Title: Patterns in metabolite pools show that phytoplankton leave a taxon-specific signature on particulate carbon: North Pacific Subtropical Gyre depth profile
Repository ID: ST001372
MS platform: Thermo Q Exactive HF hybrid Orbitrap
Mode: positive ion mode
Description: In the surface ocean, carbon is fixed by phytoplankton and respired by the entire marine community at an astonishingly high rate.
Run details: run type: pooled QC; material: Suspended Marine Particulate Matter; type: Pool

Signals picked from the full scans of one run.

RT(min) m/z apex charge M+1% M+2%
0.61 234.495 4.1e6 2 41 -
0.61 111.040 3.9e6 - - -
0.61 195.040 3.7e6 2 23 -
0.61 270.972 3.7e6 1 21 25
0.61 162.503 3.2e6 2 22 -
0.61 183.532 3.2e6 2 21 -
0.61 114.559 3.0e6 - - -
0.61 250.473 2.7e6 - - -
0.61 116.002 2.6e6 - - -
0.61 296.953 2.5e6 - - -
0.61 286.950 2.2e6 - - -
0.61 332.604 2.2e6 3 89 -
0.61 104.031 2.1e6 - - -
0.61 257.498 2.1e6 2 50 -
0.61 155.513 2.0e6 - - -
0.61 312.931 2.0e6 2 26 -
0.61 162.504 1.9e6 2 37 -
0.61 297.952 1.9e6 2 40 -
0.61 130.998 1.7e6 - - -
0.61 120.033 1.6e6 - - -
0.61 185.005 1.6e6 - - -
0.61 172.006 1.6e6 - - -
0.61 295.462 1.6e6 2 54 -
0.61 377.435 1.5e6 - - -
0.61 102.533 1.5e6 - - -
0.61 290.945 1.5e6 - - -
0.61 278.027 1.3e6 - - -
0.61 303.469 1.3e6 2 48 -
0.61 165.508 1.3e6 - - -
0.61 178.015 1.3e6 - - -
0.61 386.423 1.3e6 2 48 -
0.61 196.039 1.2e6 - - -
0.61 318.975 1.2e6 - - -
0.61 436.915 1.1e6 1 47 53
0.61 262.998 1.1e6 - - -
0.61 176.524 1.1e6 - - -
0.61 176.554 1.1e6 - - -
0.61 255.009 1.1e6 2 43 -
0.61 306.459 1.0e6 - - -
0.61 438.403 9.9e5 - - -
0.61 155.514 9.7e5 - - -
0.61 447.914 9.6e5 - - -
0.61 311.999 9.6e5 - - -
0.61 337.598 9.4e5 - - -
0.61 337.264 8.7e5 - - -
0.61 184.531 8.3e5 - - -
0.61 306.957 8.2e5 - - -
0.61 226.476 8.0e5 - - -
0.61 319.447 8.0e5 - - -
0.61 243.501 7.8e5 - - -
0.61 417.888 7.7e5 - - -
0.61 503.871 7.7e5 2 83 -
0.61 231.975 7.6e5 - - -
0.61 364.911 7.5e5 - - -
0.61 432.936 7.0e5 - - -
0.61 306.939 6.9e5 - - -
0.61 112.987 6.8e5 - - -
0.61 251.471 6.7e5 - - -
0.61 163.019 2.3e7 2 19 -
0.61 244.024 9.6e6 1 11 12
0.61 142.506 9.0e6 - - -
0.61 244.974 7.5e6 2 31 -
0.61 151.511 6.2e6 - - -
0.61 163.001 4.8e6 - - -
0.61 169.991 4.2e6 - - -
0.61 222.987 4.2e6 2 34 -
0.61 221.008 3.9e6 - - -
0.61 159.500 3.4e6 - - -
0.61 325.455 3.3e6 2 49 -
0.61 141.489 3.3e6 - - -
0.61 302.453 2.6e6 2 56 -
0.61 311.458 2.4e6 2 49 -
0.61 260.002 2.3e6 - - -
0.61 230.976 2.1e6 2 26 -
0.61 318.465 2.0e6 2 50 -
0.61 143.006 1.9e6 - - -
0.61 152.510 1.9e6 - - -
0.61 147.992 1.8e6 - - -
0.61 385.424 1.7e6 2 50 -
0.61 223.986 1.6e6 2 28 -
0.61 314.977 1.6e6 - - -
0.61 252.962 1.6e6 - - -
0.61 326.454 1.6e6 2 37 -
0.61 265.487 1.5e6 - - -
0.61 158.483 1.5e6 - - -
0.61 140.003 1.4e6 - - -
0.61 303.451 1.4e6 - - -
0.61 333.444 1.4e6 - - -
0.61 337.930 1.4e6 3 62 -
0.61 245.990 1.2e6 - - -
0.61 312.456 1.2e6 - - -
0.61 446.391 1.2e6 - - -
0.61 221.971 1.1e6 - - -
0.61 310.441 1.1e6 - - -
0.61 393.413 1.0e6 - - -
0.61 492.363 1.0e6 2 70 -
0.61 134.001 9.9e5 - - -
0.61 408.920 9.8e5 - - -
0.61 313.947 9.6e5 - - -
0.61 238.982 9.4e5 - - -
0.61 151.493 9.4e5 - - -
0.61 445.392 9.2e5 - - -
0.61 291.445 9.1e5 - - -
0.61 445.894 8.9e5 - - -
0.61 177.517 8.8e5 - - -
0.61 484.374 8.7e5 - - -
0.61 160.516 8.5e5 - - -
0.61 307.432 8.5e5 - - -
0.61 491.865 8.4e5 - - -
0.61 304.468 8.4e5 - - -
0.61 198.005 7.5e5 - - -
0.61 102.971 7.2e5 - - -
0.61 217.470 7.1e5 - - -
0.61 371.426 7.1e5 - - -
0.61 313.929 7.1e5 - - -
0.61 149.478 7.0e5 - - -
0.61 359.411 6.8e5 - - -
0.62 218.975 3.6e6 - - -
0.62 190.505 1.9e6 - - -
0.62 183.016 1.8e6 - - -
0.62 243.483 1.6e6 - - -
0.62 305.959 1.3e6 - - -
0.62 258.497 9.4e5 - - -
0.62 322.966 8.5e5 2 60 -
0.62 164.492 8.2e5 - - -
0.62 225.977 7.7e5 - - -
0.62 224.961 7.6e5 - - -
0.62 233.466 1.3e6 - - -
0.62 384.918 9.0e5 - - -
0.62 197.992 8.7e5 - - -
0.62 340.945 6.9e5 - - -
0.63 229.958 1.1e7 1 12 12
0.63 164.921 5.9e6 - - -
0.63 142.939 5.0e6 - - -
0.63 245.936 4.3e6 - - -
0.63 185.115 3.0e6 - - -
0.63 390.922 3.0e6 1 30 -
0.63 330.863 2.7e6 - - -
0.63 236.072 2.7e6 - - -
0.63 368.940 2.3e6 - - -
0.63 172.024 2.0e6 2 16 -
0.63 367.906 1.7e6 - - -
0.63 224.979 1.3e6 - - -
0.63 510.859 1.2e6 - - -
0.63 270.985 1.2e6 - - -
0.63 191.521 7.3e5 - - -
0.63 251.940 7.0e5 - - -
0.70 350.744 1.0e6 - - -
0.71 256.821 8.9e6 - - -
0.71 254.824 7.0e6 - - -
0.71 138.907 5.9e6 - - -
0.71 196.865 5.4e6 - - -
0.71 198.862 5.2e6 - - -
0.71 314.780 5.0e6 - - -
0.71 258.818 4.4e6 - - -
0.71 140.904 4.1e6 - - -
0.71 316.777 3.3e6 - - -
0.71 312.783 3.3e6 - - -
0.71 372.738 3.2e6 - - -
0.71 182.033 2.7e6 - - -
0.71 374.735 2.5e6 - - -
0.71 430.697 2.2e6 - - -
0.71 302.814 2.1e6 - - -
0.71 432.694 2.0e6 - - -
0.71 200.859 1.7e6 - - -
0.71 141.007 1.6e6 - - -
0.71 159.017 1.6e6 - - -
0.71 360.773 1.6e6 - - -
0.71 370.741 1.5e6 - - -
0.71 292.785 1.4e6 - - -
0.71 300.817 1.3e6 - - -
0.71 490.653 1.3e6 - - -
0.71 498.685 1.2e6 - - -
0.71 362.770 1.2e6 - - -
0.71 488.656 1.1e6 - - -
0.71 500.682 1.1e6 - - -
0.71 304.811 1.0e6 - - -
0.71 376.732 1.0e6 - - -
0.71 434.691 1.0e6 - - -
0.71 352.741 1.0e6 - - -
0.71 184.030 9.8e5 - - -
0.71 318.774 9.6e5 - - -
0.71 275.853 9.5e5 - - -
0.71 294.782 9.3e5 - - -
0.71 428.700 9.2e5 - - -
0.71 420.728 9.1e5 - - -
0.71 558.641 8.9e5 - - -
0.71 358.776 8.8e5 - - -
0.71 272.795 8.8e5 - - -
0.71 234.827 8.4e5 - - -
0.71 198.965 8.3e5 - - -
0.71 260.815 8.0e5 - - -
0.71 217.894 7.8e5 - - -
0.71 184.900 7.8e5 - - -
0.71 492.650 7.7e5 - - -
0.71 548.612 7.7e5 - - -
0.71 215.897 7.5e5 - - -
0.71 290.788 7.4e5 - - -
0.71 486.719 7.2e5 - - -
0.71 476.690 6.8e5 - - -
